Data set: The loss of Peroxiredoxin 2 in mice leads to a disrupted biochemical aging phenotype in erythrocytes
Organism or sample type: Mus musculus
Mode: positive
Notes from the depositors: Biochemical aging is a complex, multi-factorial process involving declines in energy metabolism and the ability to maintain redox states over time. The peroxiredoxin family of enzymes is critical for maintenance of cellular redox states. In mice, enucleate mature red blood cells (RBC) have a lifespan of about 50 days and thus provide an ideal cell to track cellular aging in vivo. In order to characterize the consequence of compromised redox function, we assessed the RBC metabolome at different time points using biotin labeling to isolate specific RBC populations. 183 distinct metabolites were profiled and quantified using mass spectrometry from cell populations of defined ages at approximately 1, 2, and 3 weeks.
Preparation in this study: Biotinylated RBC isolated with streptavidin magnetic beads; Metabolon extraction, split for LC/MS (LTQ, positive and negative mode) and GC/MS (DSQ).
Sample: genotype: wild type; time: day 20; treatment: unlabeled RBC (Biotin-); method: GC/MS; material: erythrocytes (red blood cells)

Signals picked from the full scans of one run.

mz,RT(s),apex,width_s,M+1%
171.1,583,2.0e5,1,11
111.2,583,1.9e5,1,-
79.0,583,1.9e5,1,-
99.1,583,1.8e5,1,-
267.2,583,1.7e5,1,-
257.2,583,1.5e5,1,15
142.3,583,1.4e5,1,-
93.0,583,1.4e5,1,-
109.1,583,1.3e5,1,-
114.3,583,1.3e5,2,-
186.1,583,1.2e5,1,-
86.9,583,1.2e5,2,-
126.2,583,1.2e5,2,-
86.1,583,1.1e5,1,-
153.2,583,1.1e5,1,-
188.2,583,9.5e4,1,-
173.2,583,9.4e4,1,-
242.3,583,8.9e4,1,-
113.3,583,8.5e4,2,-
287.3,583,8.4e4,1,-
125.1,583,8.3e4,2,-
266.3,583,8.2e4,1,-
177.1,583,7.6e4,1,-
90.1,583,7.3e4,1,-
154.1,583,6.9e4,2,-
221.2,583,6.7e4,2,-
68.2,583,2.1e5,1,-
199.2,583,1.3e5,1,-
87.1,583,1.1e5,2,-
90.9,583,1.0e5,1,-
82.2,583,9.5e4,1,-
159.8,583,8.6e4,1,-
66.4,583,8.3e4,2,-
110.7,583,7.5e4,2,-
107.2,583,7.2e4,1,-
135.2,583,6.3e4,1,-
445.1,584,1.2e5,1,-
314.1,584,9.3e4,1,-
205.4,584,6.7e4,1,-
315.2,584,3.0e5,1,16
